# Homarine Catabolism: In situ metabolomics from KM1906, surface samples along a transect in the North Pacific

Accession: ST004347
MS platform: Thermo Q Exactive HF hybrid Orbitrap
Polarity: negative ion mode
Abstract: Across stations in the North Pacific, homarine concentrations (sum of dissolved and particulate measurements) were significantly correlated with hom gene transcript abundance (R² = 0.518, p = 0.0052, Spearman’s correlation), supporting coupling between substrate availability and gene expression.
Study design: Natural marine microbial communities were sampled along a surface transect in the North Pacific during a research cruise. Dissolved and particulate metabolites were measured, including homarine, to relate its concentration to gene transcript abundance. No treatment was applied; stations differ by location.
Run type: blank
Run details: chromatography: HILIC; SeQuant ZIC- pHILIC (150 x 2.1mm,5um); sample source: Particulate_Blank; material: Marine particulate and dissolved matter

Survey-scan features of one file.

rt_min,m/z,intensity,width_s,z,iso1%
3.22,110.035,6.4e4,6,-,-
3.22,100.039,5.5e4,18,-,-
3.23,206.163,1.0e5,41,-,-
3.23,158.126,5.4e4,8,-,-
3.25,107.035,3.4e5,10,-,-
3.25,132.056,3.0e5,7,-,-
3.25,109.040,3.0e5,12,-,-
3.25,145.050,1.7e5,5,-,-
3.25,65.013,1.4e5,9,-,-
3.25,82.029,1.2e5,21,-,-
3.25,134.035,9.8e4,7,-,-
3.25,148.051,8.7e4,9,-,-
3.25,68.013,8.5e4,13,-,-
3.25,136.051,7.5e4,9,-,-
3.25,298.914,6.2e4,6,-,-
3.25,123.984,4.7e4,12,-,-
3.26,212.131,1.4e5,10,-,-
3.26,283.630,6.4e4,39,-,-
3.28,312.172,6.9e4,8,-,-
3.31,124.030,5.0e4,21,-,-
3.31,112.069,4.5e4,13,-,-
3.33,114.935,1.9e5,9,-,-
3.33,215.082,5.7e4,37,-,-
3.33,233.924,5.6e4,13,-,-
3.34,136.990,1.3e5,18,-,-
3.34,227.057,7.4e4,11,-,-
3.34,134.972,6.4e4,8,-,-
3.34,141.937,5.2e4,7,-,-
3.36,221.154,9.6e4,83,-,-
3.36,180.957,4.9e4,12,-,-
3.37,310.902,1.6e5,75,-,-
3.37,88.039,6.1e4,32,-,-
3.37,107.049,5.3e4,9,-,-
3.40,122.966,5.4e4,22,-,-
3.42,265.157,7.9e4,20,-,-
3.42,257.925,6.5e4,9,-,-
3.42,288.909,6.4e4,25,-,-
3.42,172.890,5.6e4,6,-,-
3.43,151.039,6.6e4,15,-,-
3.43,369.301,4.5e4,8,-,-
3.45,186.113,1.9e5,23,-,-
3.45,78.973,5.1e4,11,-,-
3.46,211.912,3.0e5,6,-,-
3.46,75.008,2.9e5,36,-,-
3.46,212.235,2.1e5,6,-,-
3.46,129.055,1.0e5,30,-,-
3.48,61.017,2.3e5,6,-,-
3.48,93.045,2.0e5,22,-,-
3.48,212.240,1.2e5,34,-,-
3.48,414.875,4.8e4,9,-,-
3.49,137.035,3.6e5,30,-,-
3.49,198.954,1.0e5,43,-,-
3.53,101.060,2.7e5,11,-,-
3.53,212.016,1.1e5,23,-,-
3.54,105.045,2.5e5,5,-,-
3.54,120.056,2.3e5,6,-,-
3.54,150.066,2.3e5,6,-,-
3.54,68.013,2.1e5,5,-,-
3.54,123.055,1.9e5,4,-,-
3.54,86.024,1.7e5,5,-,-
3.54,139.937,1.5e5,6,-,-
3.54,169.069,1.5e5,16,-,-
3.54,134.035,1.5e5,14,-,-
3.54,123.901,8.4e4,50,-,-
3.54,173.082,7.1e4,8,-,-
3.54,187.061,6.7e4,20,-,-
3.54,74.990,4.8e4,10,-,-
3.56,227.106,1.1e5,38,-,-
3.56,117.928,5.4e4,6,-,-
3.57,94.996,3.6e4,6,-,-
3.59,300.979,1.5e5,13,-,-
3.59,157.086,6.9e4,25,-,-
3.60,200.002,9.4e4,24,-,-
3.60,124.055,3.7e4,6,-,-
3.62,114.935,2.1e5,23,-,-
3.62,72.008,4.5e4,8,-,-
3.63,107.035,3.4e5,5,-,-
3.63,109.040,3.4e5,5,-,-
3.63,61.001,2.4e5,26,-,-
3.63,81.045,1.2e5,13,-,-
3.63,84.008,1.1e5,47,-,-
3.63,165.018,7.1e4,16,-,-
3.63,136.941,4.1e4,12,-,-
3.65,560.876,4.1e4,6,-,-
3.68,122.966,7.1e4,50,-,-
3.69,84.950,2.0e5,13,-,-
3.69,326.188,7.2e4,41,-,-
3.69,298.914,6.5e4,24,-,-
3.71,276.932,6.8e4,12,-,-
3.71,474.843,4.0e4,13,-,-
3.73,215.092,1.2e5,32,-,-
3.73,292.891,1.1e5,7,-,-
3.73,103.039,7.2e4,29,-,-
3.73,72.992,6.7e4,30,-,-
3.73,82.960,4.6e4,19,-,-
3.74,105.045,5.5e4,6,-,-
3.74,257.925,5.4e4,11,-,-
3.76,91.029,2.0e5,4,-,-
3.76,212.132,1.3e5,60,-,-
3.76,65.997,1.2e5,13,-,-
3.76,195.905,1.1e5,17,-,-
3.76,241.217,9.8e4,46,-,-
3.76,112.998,7.8e4,10,-,-
3.76,100.039,5.9e4,6,-,-
3.76,124.033,5.1e4,17,-,-
3.76,75.993,5.0e4,16,-,-
3.76,122.071,4.5e4,16,-,-
3.77,61.001,2.4e5,12,-,-
3.77,114.935,1.8e5,9,-,-
3.77,146.024,7.3e4,89,-,-
3.79,215.083,7.1e4,5,-,-
3.79,111.019,6.0e4,27,-,-
3.79,63.961,5.7e4,35,-,-
3.79,253.217,5.1e4,10,-,-
3.80,185.012,1.4e5,6,-,-
3.80,96.969,5.4e4,20,-,-
3.80,93.017,4.7e4,11,-,-
3.82,65.013,2.1e5,9,-,-
3.82,114.019,7.0e4,11,-,-
3.82,136.051,5.3e4,6,-,-
3.83,292.192,8.0e4,46,-,-
3.83,157.086,7.2e4,11,-,-
3.85,94.931,5.1e4,13,-,-
3.86,283.630,5.9e4,12,-,-
3.86,156.943,5.5e4,24,-,-
3.86,164.035,4.7e4,6,-,-
3.86,117.055,4.5e4,9,-,-
3.88,212.018,1.2e5,22,-,-
3.88,87.008,1.2e5,28,-,-
3.88,227.102,1.1e5,21,-,-
3.88,248.080,1.0e5,33,-,-
3.88,337.331,6.4e4,25,-,-
3.88,152.034,5.1e4,7,-,-
3.89,107.035,3.1e5,5,-,-
3.89,82.040,2.0e5,15,-,-
3.89,312.172,5.4e4,15,-,-
3.91,150.085,1.6e5,42,-,-
3.91,238.127,9.0e4,12,-,-
3.91,151.039,6.5e4,13,-,-
3.91,100.039,5.5e4,10,-,-
3.92,61.017,3.1e5,19,-,-
3.92,210.931,1.5e5,62,-,-
3.92,357.062,9.3e4,48,-,-
3.92,138.940,7.4e4,21,-,-
3.94,140.009,9.7e4,24,-,-
3.96,298.914,6.7e4,27,-,-
3.96,171.066,4.8e4,15,-,-
3.97,116.079,6.2e4,8,-,-
4.00,115.039,2.6e5,54,-,-
4.00,145.051,1.6e5,9,-,-
4.00,61.001,1.1e5,6,-,-
4.00,65.997,1.0e5,6,-,-
4.00,134.035,8.0e4,11,-,-
4.00,114.019,7.9e4,7,-,-
4.00,88.003,6.0e4,17,-,-
4.00,227.057,5.1e4,17,-,-
4.02,109.040,2.7e5,6,-,-
4.02,107.035,2.7e5,4,-,-
4.02,120.056,1.1e5,7,-,-
4.02,82.029,1.1e5,9,-,-
4.02,76.990,6.7e4,11,-,-
4.03,276.932,5.9e4,7,-,-
4.03,124.056,3.5e4,7,-,-
4.05,184.937,8.2e4,72,-,-
4.05,215.082,5.8e4,13,-,-
4.06,164.035,5.6e4,12,-,-
4.06,106.980,3.6e4,6,-,-
4.08,164.001,1.3e5,22,-,-
4.08,226.069,9.8e4,28,-,-
4.08,411.089,5.9e4,36,-,-
4.08,117.928,5.6e4,22,-,-
4.09,143.070,6.7e4,39,-,-
4.09,158.126,6.4e4,15,-,-
4.11,111.008,5.8e4,26,-,-
4.11,173.081,5.5e4,15,-,-
4.11,157.086,4.7e4,11,-,-
4.13,195.082,1.7e5,41,-,-
4.13,288.909,6.8e4,29,-,-
4.13,165.018,5.7e4,13,-,-
4.17,187.097,9.1e4,31,-,-
4.17,227.099,9.0e4,25,-,-
4.19,199.007,9.8e4,97,-,-
4.20,80.916,6.2e4,17,-,-
4.22,61.998,1.9e5,93,-,-
4.22,285.271,5.4e4,12,-,-
4.22,233.924,4.1e4,6,-,-
4.23,188.092,6.5e4,27,-,-
4.23,78.918,6.0e4,8,-,-
4.23,79.956,4.7e4,15,-,-
4.26,123.988,4.6e4,14,-,-
4.28,212.016,1.0e5,13,-,-
4.29,212.240,7.5e4,14,-,-
4.29,121.051,6.9e4,6,-,-
4.29,151.039,4.9e4,6,-,-
4.31,261.096,1.4e5,29,-,-
4.31,123.901,5.8e4,12,-,-
4.31,156.943,4.6e4,12,-,-
4.33,265.157,5.8e4,13,-,-
4.34,212.133,1.3e5,15,-,-
4.34,241.217,7.4e4,8,-,-
